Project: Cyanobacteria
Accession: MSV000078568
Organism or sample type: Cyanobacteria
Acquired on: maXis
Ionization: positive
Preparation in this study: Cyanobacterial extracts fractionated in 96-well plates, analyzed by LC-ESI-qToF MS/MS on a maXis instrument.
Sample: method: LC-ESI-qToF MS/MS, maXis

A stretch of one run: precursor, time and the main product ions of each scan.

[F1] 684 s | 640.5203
638.6309 100
638.6827 89
375.2054 84
226.9509 83
371.1509 74
591.2993 68
283.2584 62
637.4712 61
165.0101 59
569.3092 55

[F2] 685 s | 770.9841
226.9527 100
362.9281 32
498.8958 25
430.9144 23
566.8872 17
634.8740 16
158.9630 15
702.8632 15
567.8918 9
283.9756 8

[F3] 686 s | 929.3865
226.9548 100
498.9102 50
362.9327 48
253.0623 44
469.9473 42
265.9652 42
486.9243 40
268.9912 36
476.8857 35
927.2742 35

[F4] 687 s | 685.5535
683.4329 100
226.9538 17
158.9615 12
682.6849 7
479.2222 6
498.8961 6
265.9580 5
430.9169 5
568.7415 5
682.4348 5

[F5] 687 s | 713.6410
711.4245 100
447.9065 31
711.7506 30
542.6099 27
576.7950 26
711.5798 25
597.0766 24
513.1229 22
380.2138 22
215.0879 21

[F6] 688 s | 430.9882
226.9515 100
429.2802 13
429.3159 10
362.9332 8
158.9637 8
228.9595 6
311.2931 6
294.9337 5
429.3716 5
227.9553 5

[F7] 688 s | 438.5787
371.1667 100
150.0241 46
161.0996 44
253.1227 42
247.0588 39
268.2902 39
436.4456 39
369.6833 38
370.0047 38
242.2818 35

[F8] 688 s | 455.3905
452.5191 100
453.5244 38
453.8055 37
137.0970 35
199.8053 32
381.3015 31
175.0145 30
302.0692 30
317.9080 30
385.2441 29

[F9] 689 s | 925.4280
922.0082 100
355.0689 65
371.1028 53
356.0649 50
281.0485 49
372.1010 45
226.9578 41
373.1004 38
158.9667 32
285.0077 31

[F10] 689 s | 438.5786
287.1406 100
301.1894 92
189.0758 86
242.2792 82
297.0304 80
226.9536 77
371.1349 75
158.9648 72
295.2018 71
142.0860 69

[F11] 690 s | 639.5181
226.9510 100
569.3115 93
283.2628 65
255.2372 50
637.3830 45
637.1690 39
558.3022 35
122.0970 34
636.4240 34
635.3318 33

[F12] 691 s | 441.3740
438.5016 100
439.5059 95
305.9795 13
439.2595 12
186.2243 10
209.0431 10
373.2385 10
185.1183 9
315.1039 9
202.1326 9

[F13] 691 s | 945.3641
226.9528 100
522.5953 86
541.1218 77
430.9146 59
498.8974 58
265.9609 51
362.9299 46
285.0352 46
401.9389 42
523.6041 40

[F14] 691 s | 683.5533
226.9513 100
681.3785 71
613.3373 54
614.3568 45
158.9689 40
481.3768 40
529.9100 39
676.4290 39
447.9193 38
150.1264 37

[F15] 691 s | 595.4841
226.9498 100
525.2937 70
158.9642 58
593.3984 56
548.2662 48
362.9237 47
252.8759 39
592.5657 39
592.6332 38
464.5125 38

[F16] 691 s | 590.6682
525.2883 100
252.8743 47
456.8372 38
184.8879 37
526.2960 36
535.3615 32
171.1163 31
428.2486 30
415.2855 29
547.2789 28

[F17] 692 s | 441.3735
438.5044 100
439.5076 92
438.2424 13
439.2433 8
439.3000 7
243.3067 6
439.3674 6
205.0373 6
133.0863 5
214.2545 5

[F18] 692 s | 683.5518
613.3423 100
226.9557 41
663.4595 33
345.9525 28
207.0053 28
209.0431 24
615.5643 24
616.3546 24
158.9570 23
520.5941 23

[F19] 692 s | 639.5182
226.9494 100
569.3106 78
514.2597 50
274.1399 42
455.3285 41
265.9620 40
637.4416 40
150.1264 37
404.9283 37
469.0742 37

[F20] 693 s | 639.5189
570.3287 100
283.2594 95
158.9655 84
595.5012 82
569.3160 75
408.2302 72
287.1424 63
227.9523 61
165.0201 59
199.0909 59

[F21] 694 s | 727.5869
685.4379 100
524.8276 74
158.9626 64
686.4365 52
725.6315 51
606.4238 50
725.4385 48
687.4235 46
311.2998 44
133.0861 43

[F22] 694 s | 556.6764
486.5091 100
554.5895 99
226.9523 97
184.8930 80
554.8858 80
553.2873 74
109.0850 70
284.8090 70
311.1909 70
242.9308 69

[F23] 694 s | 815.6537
226.9518 100
150.1261 65
142.9408 50
430.9146 48
645.1843 48
214.0935 40
268.9614 39
309.1267 39
148.0026 37
535.2682 37

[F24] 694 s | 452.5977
393.2089 100
184.8936 80
243.2814 79
320.8672 74
371.1607 74
408.1940 72
413.1947 71
156.0772 69
413.2675 69
252.8815 62

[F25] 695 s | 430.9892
226.9520 100
158.9633 30
429.3199 18
227.9533 8
362.9282 7
417.2675 7
429.2482 7
177.1130 7
320.8669 7
427.2676 7

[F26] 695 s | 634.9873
226.9507 100
430.9146 95
362.9248 80
158.9633 58
633.4150 21
633.1137 18
498.8996 17
570.3123 17
265.9604 17
181.1078 15

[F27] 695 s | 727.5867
685.4287 100
725.4980 87
686.4407 84
725.6274 79
252.8855 64
725.4075 62
592.8132 57
687.4400 52
662.4376 48
282.1939 46

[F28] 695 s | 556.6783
486.5044 100
294.9476 86
554.5747 84
313.1419 75
209.1143 67
138.1072 65
475.3992 65
254.1454 62
242.9242 61
243.1166 61

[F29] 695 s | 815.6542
226.9540 100
430.9198 73
200.9538 68
150.1283 67
362.9213 64
523.6008 58
677.8093 57
173.0842 55
469.1458 51
441.8694 50

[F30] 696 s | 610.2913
355.0705 100
239.0915 41
356.0717 37
285.0077 36
266.9983 35
281.0523 27
299.0646 26
283.0517 26
608.6640 26
221.0830 23
